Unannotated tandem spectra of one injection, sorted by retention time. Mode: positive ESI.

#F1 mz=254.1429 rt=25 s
S (> 30 %)	167.0904, 195.0887
M (5–30 %)	70.0212, 98.0218, 125.0374, 194.1044, 196.0921, 254.1428
W (≤ 5 %)	122.0621, 154.0450, 168.0937, 169.1063, 197.1034

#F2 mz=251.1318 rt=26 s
S (> 30 %)	110.0352, 167.0899, 195.0885
M (5–30 %)	82.0112, 83.0187, 93.0063, 95.0202, 98.0220, 120.0467, 125.0374, 178.1077, 196.0917, 251.1315
W (≤ 5 %)	166.0331

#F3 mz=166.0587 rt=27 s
S (> 30 %)	103.0169, 120.0464
M (5–30 %)	76.9961, 79.0122, 91.0147, 93.0307, 104.0205, 121.0497
W (≤ 5 %)	95.0103, 105.0082, 118.0307, 119.0378

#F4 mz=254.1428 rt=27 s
S (> 30 %)	167.0903, 195.0885
M (5–30 %)	98.0216, 125.0374, 169.1058, 194.1041, 196.0917, 197.1040, 254.1433
W (≤ 5 %)	70.0216, 110.0347, 122.0631, 154.0446, 168.0939

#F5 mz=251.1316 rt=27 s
S (> 30 %)	110.0350, 195.0883
M (5–30 %)	70.0187, 83.0190, 93.0056, 98.0215, 98.9367, 120.0463, 125.0381, 148.9815, 167.0906, 178.1073, 196.0922, 251.1291

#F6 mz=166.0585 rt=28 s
S (> 30 %)	103.0169, 120.0465
M (5–30 %)	76.9961, 79.0120, 91.0146, 93.0308, 104.0209, 121.0493
W (≤ 5 %)	95.0106, 102.0087, 105.0078, 118.0301, 119.0375

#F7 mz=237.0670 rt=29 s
S (> 30 %)	118.0304, 146.0296
M (5–30 %)	91.0150, 94.0261, 104.0123, 120.0100, 132.0115, 136.0438, 147.0328, 148.0087, 174.0281
W (≤ 5 %)	98.9366, 128.0164, 150.0247

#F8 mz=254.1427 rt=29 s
S (> 30 %)	167.0903, 195.0883
M (5–30 %)	98.0216, 125.0374, 169.1070, 196.0930, 197.1028, 254.1421
W (≤ 5 %)	70.0210, 110.0349, 122.0632, 152.0772, 154.0428, 194.1045

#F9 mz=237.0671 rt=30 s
S (> 30 %)	118.0304, 146.0296
M (5–30 %)	91.0152, 94.0257, 98.9377, 98.9697, 104.0126, 120.0097, 132.0120, 136.0439, 147.0333, 148.0091, 174.0282
W (≤ 5 %)	128.0162

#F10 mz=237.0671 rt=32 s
S (> 30 %)	118.0305, 146.0298
M (5–30 %)	91.0147, 94.0261, 98.9374, 104.0116, 116.9510, 120.0100, 132.0118, 136.0443, 147.0332, 148.0094, 174.0281
W (≤ 5 %)	150.0246

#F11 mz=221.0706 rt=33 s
S (> 30 %)	98.9375, 116.9506, 130.0331, 132.0120, 158.0315
M (5–30 %)	103.0173, 120.0468, 134.9648, 146.0303, 157.0464
W (≤ 5 %)	131.0374, 133.0156, 152.9769, 175.0593

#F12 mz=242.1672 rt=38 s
S (> 30 %)	98.9374, 113.0723, 116.9519, 141.0719, 225.1386
M (5–30 %)	84.0403, 84.9993, 86.0564, 112.0406, 112.9987, 134.9640, 152.1142, 170.0803, 197.1418

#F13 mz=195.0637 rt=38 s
S (> 30 %)	110.0350, 138.0345
M (5–30 %)	70.0213, 72.8933, 83.0196, 98.0205, 123.0091, 124.0783, 132.9264, 139.0374, 142.9231, 150.9390, 154.0452, 195.0638

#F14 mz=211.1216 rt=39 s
S (> 30 %)	70.0208, 98.0217, 114.0559, 138.0956, 154.0455, 183.1239, 211.1207
M (5–30 %)	86.0563, 110.0274, 132.9273, 150.9383, 153.0381, 155.1249, 194.0952

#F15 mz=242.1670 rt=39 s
S (> 30 %)	84.0394, 98.9370, 113.0720, 116.9515, 141.0708, 152.1145, 225.1378
M (5–30 %)	86.0560, 112.0408, 112.9991, 114.0063, 134.9650, 170.0781, 197.1406

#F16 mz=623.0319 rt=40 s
S (> 30 %)	477.9842, 540.0030, 558.0141, 623.0312
M (5–30 %)	289.9275, 331.9414, 351.9485, 393.9613, 413.9691, 415.9641, 455.9811, 457.9774, 475.9876, 541.0065

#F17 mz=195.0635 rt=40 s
S (> 30 %)	138.0345
M (5–30 %)	83.0197, 110.0351, 123.0087, 124.0786, 132.9262, 139.0373, 150.9391, 154.0443, 195.0631
W (≤ 5 %)	70.9140, 72.8934, 109.0022, 142.9247

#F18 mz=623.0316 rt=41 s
S (> 30 %)	477.9844, 540.0027, 558.0138, 623.0311
M (5–30 %)	289.9280, 331.9420, 351.9491, 393.9619, 413.9689, 415.9645, 455.9814, 457.9767, 475.9895, 541.0057

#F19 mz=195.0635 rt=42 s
S (> 30 %)	138.0346
M (5–30 %)	72.8930, 83.0197, 98.0224, 109.0038, 110.0351, 123.0084, 124.0786, 132.9260, 142.9236, 150.9389, 154.0436, 195.0625
W (≤ 5 %)	169.1057

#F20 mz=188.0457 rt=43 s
S (> 30 %)	91.0150, 115.0194, 118.0306, 143.0420
M (5–30 %)	116.0242, 117.0240, 119.0336, 142.0342, 144.0485, 146.0299, 170.0335
W (≤ 5 %)	90.0062, 128.0157, 141.0260

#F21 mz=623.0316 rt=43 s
S (> 30 %)	477.9837, 540.0029, 558.0152, 623.0316
M (5–30 %)	289.9283, 331.9412, 351.9484, 393.9622, 413.9683, 415.9654, 455.9819, 457.9765, 475.9889, 541.0056

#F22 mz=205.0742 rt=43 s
S (> 30 %)	118.0303, 143.0420, 144.0497, 146.0294
M (5–30 %)	91.0154, 115.0190, 117.0238, 130.0323, 132.0483, 142.0341, 159.0631, 170.0329, 188.0451
W (≤ 5 %)	119.0333

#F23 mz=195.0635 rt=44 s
S (> 30 %)	138.0345
M (5–30 %)	70.0212, 70.9140, 72.8929, 83.0197, 109.0034, 110.0352, 123.0092, 132.9257, 139.0368, 142.9227, 150.9389, 154.0448, 195.0639

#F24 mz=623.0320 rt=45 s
S (> 30 %)	477.9845, 540.0029, 558.0154, 623.0319
M (5–30 %)	289.9275, 331.9420, 351.9477, 393.9615, 413.9688, 415.9639, 455.9813, 457.9785, 475.9888, 541.0063

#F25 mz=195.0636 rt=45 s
S (> 30 %)	138.0346
M (5–30 %)	70.0214, 72.8939, 83.0186, 110.0351, 123.0093, 132.9257, 142.9218, 150.9391, 154.0444, 195.0627
W (≤ 5 %)	98.0211, 124.0781, 139.0386

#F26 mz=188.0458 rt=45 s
S (> 30 %)	115.0193, 118.0307, 142.0344, 143.0419
M (5–30 %)	91.0151, 117.0222, 120.9779, 138.9858, 144.0488, 145.9845, 146.0303, 162.9903, 170.0305
W (≤ 5 %)	116.0251

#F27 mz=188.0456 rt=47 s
S (> 30 %)	115.0194, 118.0299, 143.0412
M (5–30 %)	91.0149, 98.9385, 102.9604, 116.0253, 117.0229, 119.0325, 120.9742, 142.0359, 144.0499, 146.0311, 170.0318

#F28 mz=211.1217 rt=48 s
S (> 30 %)	70.0208, 98.0221, 114.0563, 138.0966, 154.0444, 183.1242, 211.1220
M (5–30 %)	72.0010, 86.0564, 110.0326, 132.9248, 150.9403, 153.0347, 155.1257

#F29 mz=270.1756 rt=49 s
S (> 30 %)	98.0215, 183.1237, 211.1218
M (5–30 %)	86.0559, 98.9371, 110.0247, 113.0729, 138.0959, 141.0714, 166.0944, 184.1289, 212.1237, 270.1750
W (≤ 5 %)	165.1106

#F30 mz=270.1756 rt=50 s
S (> 30 %)	98.0216, 183.1239, 211.1217
M (5–30 %)	86.0565, 98.9380, 110.0252, 138.0961, 141.0712, 166.0949, 184.1254, 212.1247, 270.1769
W (≤ 5 %)	165.1104, 253.1466

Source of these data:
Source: Paenibacillus
Mass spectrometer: impact HD
Treatment: coffee extract
Time: 96 h
Medium: BHI
Material: bacterial culture extract
Project: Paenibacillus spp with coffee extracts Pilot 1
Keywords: Paenibacillus, Coffee
